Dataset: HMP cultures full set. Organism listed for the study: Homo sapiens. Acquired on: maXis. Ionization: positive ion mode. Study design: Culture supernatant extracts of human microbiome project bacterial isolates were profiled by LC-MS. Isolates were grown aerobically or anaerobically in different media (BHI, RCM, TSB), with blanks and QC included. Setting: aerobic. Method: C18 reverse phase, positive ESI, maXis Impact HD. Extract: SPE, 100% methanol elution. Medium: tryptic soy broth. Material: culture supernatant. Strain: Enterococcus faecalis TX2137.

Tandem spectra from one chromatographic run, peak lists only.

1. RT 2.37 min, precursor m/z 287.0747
82.031|0.038
86.061|0.100
112.050|0.094
115.047|0.094
116.030|1.000
120.040|0.198
127.042|0.112
129.058|0.032
140.035|0.041
141.067|0.033
142.050|0.435
154.049|0.045
155.032|0.048
157.052|0.036
169.053|0.139
175.032|0.038
186.078|0.171
187.064|0.040
197.041|0.040
214.064|0.633
215.066|0.100
216.074|0.032
217.067|0.071
245.053|0.032
251.073|0.035

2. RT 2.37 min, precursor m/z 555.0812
120.039|0.142
136.030|0.174
244.054|0.180
245.039|1.000
246.041|0.118
283.060|0.090
553.171|0.129

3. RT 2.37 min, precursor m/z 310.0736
84.047|0.120
104.015|0.817
105.016|0.053
106.011|0.049
120.038|0.149
129.057|0.101
130.007|0.037
130.042|0.100
147.064|0.158
199.055|0.049
217.066|0.144
226.086|0.074
244.090|1.000
245.075|0.099
286.079|0.093

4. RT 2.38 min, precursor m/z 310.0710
84.046|0.117
104.014|0.796
105.014|0.033
106.008|0.041
116.028|0.035
120.037|0.166
129.057|0.096
130.041|0.119
147.063|0.187
199.051|0.054
217.065|0.179
226.081|0.066
244.089|1.000
245.087|0.146
286.077|0.065
300.076|0.047

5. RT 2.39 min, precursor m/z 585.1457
86.062|0.120
131.071|0.073
183.052|0.035
199.043|0.108
227.030|0.108
229.046|0.067
242.073|0.115
344.076|1.000
345.078|0.171
585.148|0.039

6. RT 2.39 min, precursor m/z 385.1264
86.062|0.102
127.041|0.224
143.069|0.032
155.030|0.190
169.078|0.038
215.070|1.000
216.074|0.073
268.080|0.055
272.075|0.275
273.077|0.041
385.126|0.123

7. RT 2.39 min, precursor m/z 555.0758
86.061|0.039
120.037|0.156
130.004|0.038
136.028|0.151
147.026|0.126
183.089|0.076
211.076|0.106
227.031|0.031
244.052|0.799
245.036|1.000
246.039|0.120
283.056|0.070
310.116|0.045
311.039|0.032
343.090|0.051
440.114|0.033
553.166|0.592

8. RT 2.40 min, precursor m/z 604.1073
116.027|0.051
119.005|0.010
136.027|0.140
137.029|0.013
169.076|0.115
197.063|0.072
201.058|0.014
227.028|0.115
228.032|0.011
229.042|0.034
233.052|0.088
234.054|0.011
245.032|0.043
261.039|0.124
262.041|0.019
326.066|0.073
344.071|0.016
360.077|0.104
361.079|0.020
441.094|0.071
442.096|0.021
461.094|0.034
489.080|0.349
490.082|0.086
491.085|0.014
586.105|0.013
604.107|1.000

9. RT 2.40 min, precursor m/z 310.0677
84.009|0.033
84.045|0.146
86.062|0.030
104.012|0.892
105.014|0.086
106.008|0.079
116.027|0.072
120.036|0.167
129.055|0.146
129.999|0.047
130.039|0.106
147.063|0.158
199.051|0.032
201.031|0.032
209.057|0.035
217.060|0.245
218.068|0.042
223.040|0.033
226.082|0.111
238.053|0.041
244.084|1.000
245.051|0.155
245.071|0.214
251.039|0.053
286.073|0.059
300.075|0.052

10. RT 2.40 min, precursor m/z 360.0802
86.061|0.044
104.013|0.140
201.039|0.112
229.025|0.122
229.079|1.000
230.082|0.097
360.080|0.323

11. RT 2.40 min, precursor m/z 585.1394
84.010|0.053
86.061|0.139
102.016|0.034
131.070|0.051
199.041|0.152
208.027|0.033
227.028|0.119
229.042|0.107
242.071|0.167
314.073|0.032
344.072|1.000
345.072|0.160
585.140|0.069

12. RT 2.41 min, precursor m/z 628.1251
127.038|0.036
155.026|0.070
186.058|0.062
214.046|0.047
284.030|0.106
415.083|1.000
416.085|0.204
628.126|0.087

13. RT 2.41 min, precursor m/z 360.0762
86.060|0.112
104.011|0.221
116.027|0.058
120.033|0.045
181.034|0.050
200.069|0.168
201.037|0.094
217.055|0.060
228.054|0.058
229.022|0.142
229.077|1.000
230.079|0.104
245.045|0.053
360.075|0.337

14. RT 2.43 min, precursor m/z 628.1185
127.036|0.080
132.051|0.040
141.049|0.036
155.024|0.157
186.058|0.109
197.058|0.045
214.043|0.035
243.051|0.050
256.041|0.040
284.027|0.128
415.078|1.000
416.081|0.206
628.118|0.081

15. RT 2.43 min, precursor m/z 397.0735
84.006|0.079
86.059|0.169
116.024|0.108
120.034|0.032
127.038|0.035
136.022|0.035
141.013|0.047
143.064|0.034
169.001|0.032
171.050|0.040
183.083|0.198
185.062|0.073
215.061|0.050
229.075|1.000
230.077|0.115
244.042|0.038
266.020|0.355
267.020|0.060
284.096|0.068
286.078|0.067
351.084|0.390
352.088|0.076
379.068|0.058
397.072|0.087

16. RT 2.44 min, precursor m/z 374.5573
84.006|0.061
84.043|0.054
102.012|0.084
104.009|0.074
120.033|0.039
129.051|0.052
130.034|0.045
147.056|0.129
167.019|0.646
168.021|0.066
185.024|0.322
186.026|0.033
215.007|0.113
217.055|0.155
226.073|0.072
233.012|0.441
234.013|0.049
242.992|0.047
244.078|1.000
245.061|0.143
260.997|0.041
340.013|0.047

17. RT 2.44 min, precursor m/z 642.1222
86.059|0.032
115.040|0.096
118.038|0.034
143.062|0.038
198.051|0.106
226.037|0.237
227.040|0.039
230.032|0.030
245.026|0.032
258.017|0.030
355.034|0.094
357.052|0.049
396.084|0.035
455.053|0.039
472.075|1.000
473.078|0.219
474.080|0.037
525.080|0.079
526.085|0.032
642.120|0.162

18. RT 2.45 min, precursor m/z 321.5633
84.007|0.096
86.058|0.640
87.060|0.089
101.030|0.073
102.010|0.126
115.040|0.151
116.026|0.104
118.035|0.112
120.035|0.275
129.998|0.060
136.022|0.076
143.063|1.000
153.046|0.077
171.049|0.210
183.045|0.072
189.909|0.058
198.049|0.121
219.069|0.074
223.024|0.080
226.036|0.405
227.032|0.113
229.039|0.053
240.009|0.053
244.072|0.053
245.050|0.078
247.055|0.088
284.041|0.065
296.049|0.054

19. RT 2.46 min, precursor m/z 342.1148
86.057|0.097
183.079|0.078
211.065|0.098
229.070|1.000
230.072|0.105
342.115|0.235

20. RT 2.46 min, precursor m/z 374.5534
84.005|0.157
84.042|0.089
86.057|0.273
102.010|0.172
104.007|0.155
116.021|0.060
120.031|0.076
122.010|0.046
129.049|0.092
130.034|0.086
131.063|0.047
140.013|0.062
147.055|0.160
167.016|0.879
168.018|0.108
185.023|0.492
186.022|0.061
188.000|0.043
215.004|0.093
217.053|0.223
226.071|0.112
233.008|0.533
242.061|0.139
243.047|0.109
244.076|1.000
245.057|0.215
260.997|0.051
340.009|0.051

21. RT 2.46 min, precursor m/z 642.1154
84.006|0.055
86.057|0.129
143.061|0.065
147.015|0.054
159.030|0.056
183.045|0.050
183.079|0.067
185.098|0.053
198.050|0.066
226.037|0.298
229.069|0.061
230.029|0.051
244.040|0.165
245.022|0.169
312.041|0.049
357.048|0.051
396.073|0.049
413.089|0.281
414.093|0.053
415.069|0.074
472.070|1.000
473.062|0.327
474.066|0.074
525.081|0.100
526.077|0.061
542.117|0.051
640.064|0.081
642.116|0.134

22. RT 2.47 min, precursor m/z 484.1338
86.056|0.083
127.034|0.193
155.019|0.212
185.092|0.123
213.077|0.097
215.056|0.690
216.060|0.059
254.053|0.034
270.078|0.041
272.058|1.000
273.060|0.126
367.096|0.032
385.101|0.114
466.130|0.055
484.134|0.409

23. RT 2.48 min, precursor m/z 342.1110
86.056|0.154
183.076|0.087
211.064|0.117
229.067|1.000
230.070|0.104
323.048|0.039
342.110|0.216

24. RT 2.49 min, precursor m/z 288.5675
83.019|0.034
86.055|0.237
95.016|0.044
110.022|1.000
111.024|0.079
116.020|0.782
117.021|0.057
138.007|0.046
161.042|0.037
178.062|0.265
223.068|0.365
224.070|0.063
251.052|0.407
252.054|0.082

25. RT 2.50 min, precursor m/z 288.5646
86.054|0.296
110.021|1.000
111.023|0.060
116.019|0.994
117.021|0.057
138.006|0.032
161.042|0.055
178.060|0.166
183.074|0.043
223.065|0.428
224.067|0.055
251.050|0.596
252.052|0.086

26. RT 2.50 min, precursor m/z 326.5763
84.003|0.101
86.053|0.507
102.009|0.090
110.021|0.036
116.019|0.079
120.026|0.101
128.051|0.091
129.993|0.184
136.016|0.044
147.013|0.260
147.997|0.049
169.063|0.230
170.067|0.074
171.040|0.064
185.088|0.411
194.041|0.045
197.050|0.189
198.041|0.042
213.034|0.051
213.075|0.130
215.052|0.037
217.043|0.095
227.011|0.153
244.032|1.000
245.017|0.316
268.057|0.102
310.091|0.162
311.090|0.035

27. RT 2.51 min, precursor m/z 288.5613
86.053|0.325
110.020|1.000
111.022|0.061
116.017|0.952
117.020|0.054
138.005|0.045
161.040|0.055
178.059|0.153
223.063|0.409
224.065|0.051
251.047|0.598
252.050|0.088

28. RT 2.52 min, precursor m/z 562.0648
104.003|0.100
130.027|0.071
175.033|0.046
185.014|0.098
203.018|0.064
229.060|1.000
230.063|0.112
316.004|0.097
334.009|0.031
360.050|0.156
562.065|0.035

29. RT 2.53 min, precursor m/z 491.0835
136.014|0.214
229.057|1.000
230.060|0.103
235.044|0.095
263.027|0.044

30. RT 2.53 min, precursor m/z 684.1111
86.052|0.183
212.996|0.067
215.047|0.320
216.052|0.031
230.016|1.000
231.017|0.105
243.031|0.456
244.034|0.059
329.044|0.080
356.071|0.285
357.075|0.049
427.114|0.083
455.097|0.333
456.100|0.083
681.041|0.033
684.111|0.200

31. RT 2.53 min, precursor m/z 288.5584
83.018|0.064
86.052|0.335
87.056|0.031
110.019|1.000
111.021|0.062
116.016|0.830
117.020|0.048
120.025|0.035
138.002|0.031
161.039|0.045
178.056|0.208
219.017|0.035
223.060|0.363
224.063|0.032
233.041|0.036
251.044|0.456
252.045|0.084

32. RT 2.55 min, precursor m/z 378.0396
86.052|0.972
87.009|0.085
114.995|0.104
115.032|0.184
120.024|0.144
125.012|0.125
132.039|0.146
147.007|0.082
156.990|0.164
167.005|0.336
173.051|0.224
174.992|0.124
183.069|0.188
184.025|0.192
201.033|0.211
202.977|0.201
212.010|1.000
227.003|0.106
229.055|0.832
230.055|0.083
233.063|0.098
244.022|0.295
264.015|0.105
267.019|0.113
309.014|0.211
314.073|0.082
316.019|0.104
325.046|0.118

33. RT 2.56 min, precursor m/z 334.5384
86.051|0.420
87.992|0.060
120.021|0.032
125.011|0.080
139.022|0.037
141.035|0.091
156.028|0.136
167.004|0.146
183.027|0.036
183.064|0.056
184.022|0.137
194.988|0.079
201.032|1.000
202.035|0.071
212.008|0.595
213.011|0.059
229.018|0.094
229.053|0.550
230.054|0.050
239.034|0.037
309.015|0.068
326.026|0.060

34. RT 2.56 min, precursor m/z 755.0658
86.050|0.149
156.987|0.061
167.005|0.072
173.049|0.047
183.065|0.061
184.023|0.138
194.989|0.069
202.972|0.068
211.050|0.054
212.009|0.310
226.020|0.092
229.052|0.556
230.013|0.052
243.021|0.047
244.020|0.200
309.009|0.155
316.011|0.064
325.045|0.048
355.003|0.055
440.057|1.000
441.061|0.243
472.031|0.115
527.018|0.189
624.022|0.047
637.025|0.048
738.055|0.064
753.124|0.090
755.066|0.450

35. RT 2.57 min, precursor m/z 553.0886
86.050|0.053
155.043|0.051
183.028|0.036
200.046|0.135
228.030|0.056
229.050|0.353
230.052|0.043
325.043|0.035
326.061|1.000
327.063|0.157

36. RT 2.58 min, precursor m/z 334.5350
86.050|0.547
87.990|0.141
110.016|0.096
116.013|0.181
120.022|0.140
125.009|0.084
132.034|0.064
139.020|0.053
143.048|0.147
156.028|0.168
166.006|0.120
167.004|0.213
171.031|0.059
183.028|0.051
183.060|0.068
184.021|0.140
194.988|0.132
201.030|1.000
202.032|0.062
212.007|0.643
213.005|0.085
215.053|0.050
220.006|0.051
229.010|0.057
229.048|0.414
237.024|0.070
239.028|0.068
309.008|0.114

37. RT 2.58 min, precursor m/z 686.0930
86.049|0.024
112.031|0.029
120.021|0.024
127.024|0.040
155.008|0.072
157.032|0.024
169.028|0.094
197.012|0.062
214.029|0.025
215.041|0.029
217.034|0.028
229.050|0.166
230.011|0.060
243.026|0.031
244.018|0.025
245.017|0.020
294.025|0.021
341.030|0.036
356.056|0.038
413.046|0.072
430.068|0.024
438.503|0.029
455.085|0.031
489.019|0.019
573.063|0.043
669.075|0.039
684.073|0.033
686.092|1.000

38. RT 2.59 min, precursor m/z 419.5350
86.049|0.053
120.019|0.097
127.023|0.075
132.995|0.071
155.006|0.234
183.062|0.130
212.987|0.133
217.032|0.211
230.006|1.000
231.009|0.097
240.059|0.051
245.015|0.111
252.017|0.100
337.068|0.365
338.071|0.060
365.052|0.302
366.052|0.047
399.020|0.141
400.024|0.034

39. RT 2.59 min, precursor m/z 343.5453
86.048|0.111
112.029|0.196
116.012|0.160
120.020|0.150
142.027|0.263
152.009|0.050
154.025|0.087
155.004|0.101
156.001|0.072
156.020|0.088
157.034|0.081
164.002|0.068
167.011|0.055
169.025|0.186
183.060|0.104
186.048|0.216
197.009|0.149
214.031|0.412
216.032|0.042
217.029|0.060
224.993|0.063
229.046|1.000
230.052|0.153
244.043|0.045
252.976|0.043
270.979|0.040
295.056|0.052
310.057|0.052

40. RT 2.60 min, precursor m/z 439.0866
86.048|0.332
98.007|0.043
116.009|0.181
125.989|0.033
183.060|0.421
184.062|0.046
211.043|1.000
212.045|0.121
229.045|0.363
230.048|0.037
296.094|0.045
324.076|0.626
325.078|0.108
326.054|0.365
327.055|0.054
429.981|0.030
439.087|0.932

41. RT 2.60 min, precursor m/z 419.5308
86.048|0.073
120.019|0.093
127.021|0.092
132.993|0.061
138.058|0.038
155.004|0.318
183.059|0.130
212.985|0.120
217.029|0.251
218.035|0.036
230.004|1.000
231.006|0.146
240.057|0.036
245.012|0.169
252.013|0.095
337.065|0.325
338.067|0.055
365.047|0.311
366.048|0.055
399.015|0.122

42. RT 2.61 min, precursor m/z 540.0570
86.047|0.228
101.016|0.039
125.991|0.064
126.025|0.032
141.031|0.120
155.040|0.152
167.036|0.032
183.024|0.092
183.060|0.141
195.018|0.070
200.042|0.759
201.044|0.070
211.042|0.076
215.035|1.000
216.037|0.121
228.025|0.203
230.003|0.036
294.044|0.070
308.052|0.101
312.046|0.034
316.036|0.086
391.051|0.039
409.049|0.066
418.043|0.058
537.054|0.059

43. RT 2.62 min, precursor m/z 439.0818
86.047|0.418
98.006|0.047
116.008|0.239
125.989|0.049
183.057|0.508
184.061|0.060
211.040|1.000
212.043|0.092
213.055|0.078
229.043|0.375
230.046|0.060
324.072|0.559
325.077|0.119
326.051|0.390
327.052|0.031
439.081|0.856

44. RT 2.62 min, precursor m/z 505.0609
86.047|0.070
136.005|0.173
229.042|1.000
230.046|0.123
249.038|0.104

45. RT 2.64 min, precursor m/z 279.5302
86.047|0.055
102.995|0.063
120.016|1.000
121.020|0.067
130.979|0.037
135.034|0.075
165.999|0.272
167.003|0.068
167.031|0.073
169.040|0.040
171.062|0.232
180.010|0.032
182.024|0.178
183.037|0.251
197.030|0.096
199.042|0.522
200.046|0.092
263.009|0.100

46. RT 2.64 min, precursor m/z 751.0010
118.985|0.016
120.016|0.033
136.003|0.192
137.002|0.015
166.001|0.043
169.046|0.194
181.005|0.030
197.028|0.110
198.029|0.018
208.988|0.038
229.040|0.015
233.012|0.109
244.008|0.020
260.994|0.161
261.997|0.028
263.008|0.163
264.010|0.020
326.011|0.072
342.013|0.028
343.025|0.031
360.015|0.042
373.988|0.015
391.990|0.033
461.015|0.021
488.995|0.182
489.998|0.055
588.013|0.021
751.001|1.000

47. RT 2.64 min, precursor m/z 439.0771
86.046|0.614
87.043|0.047
98.003|0.041
116.006|0.305
117.010|0.047
183.056|0.452
185.070|0.091
186.077|0.039
197.037|0.043
211.038|1.000
212.041|0.062
212.996|0.051
213.054|0.257
229.010|0.042
229.039|0.500
230.036|0.051
231.051|0.072
244.010|0.065
296.087|0.053
324.067|0.410
325.073|0.076
326.046|0.418
327.053|0.108
342.072|0.121
429.977|0.125
430.480|0.039
436.991|0.043
439.076|0.681

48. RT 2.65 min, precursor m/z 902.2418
120.045|0.331
121.047|0.035
167.036|0.087
184.059|0.065
195.025|0.060
201.070|0.045
207.058|0.044
212.048|0.233
217.040|0.064
229.096|0.516
230.098|0.052
235.047|0.031
239.077|0.035
309.068|0.094
326.091|0.030
332.041|0.131
343.112|0.043
350.049|0.188
351.051|0.034
435.117|0.039
440.142|0.584
441.145|0.124
447.079|0.036
463.105|0.041
674.151|0.117
675.150|0.037
885.223|0.028
902.240|1.000

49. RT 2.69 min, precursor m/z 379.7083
84.036|0.205
86.090|0.360
102.047|0.495
116.062|0.151
118.079|1.000
119.082|0.145
120.075|0.265
141.098|0.308
143.111|0.584
146.090|0.131
147.077|0.190
169.093|0.302
171.108|0.360
183.111|0.265
199.103|0.302
217.130|0.857
218.132|0.197
227.100|0.675
229.112|0.323
229.156|0.195
244.126|0.344
245.126|0.727
253.152|0.128
268.161|0.385
316.160|0.205
326.170|0.197
344.184|0.685
376.188|0.137

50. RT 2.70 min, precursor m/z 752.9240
86.088|0.120
127.081|0.085
155.078|0.097
173.124|0.089
183.147|0.147
198.123|0.107
199.105|0.160
211.139|0.078
215.136|1.000
216.139|0.141
217.131|0.135
226.115|0.298
227.102|0.205
229.113|0.079
229.152|0.364
326.206|0.127
340.159|0.268
344.182|0.360
425.249|0.090
453.248|0.192
530.300|0.231
531.299|0.090
588.300|0.234
635.349|0.135
638.348|0.150
653.365|0.486
654.362|0.184
749.346|0.087

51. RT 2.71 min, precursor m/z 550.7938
127.081|0.047
133.054|0.061
136.070|0.267
137.071|0.034
155.077|0.182
183.146|0.073
213.084|0.083
217.131|0.104
230.111|1.000
231.114|0.106
235.143|0.162
240.169|0.038
245.127|0.070
252.132|0.037
263.138|0.094
337.223|0.097
360.190|0.049
365.219|0.176
366.220|0.050
399.204|0.039
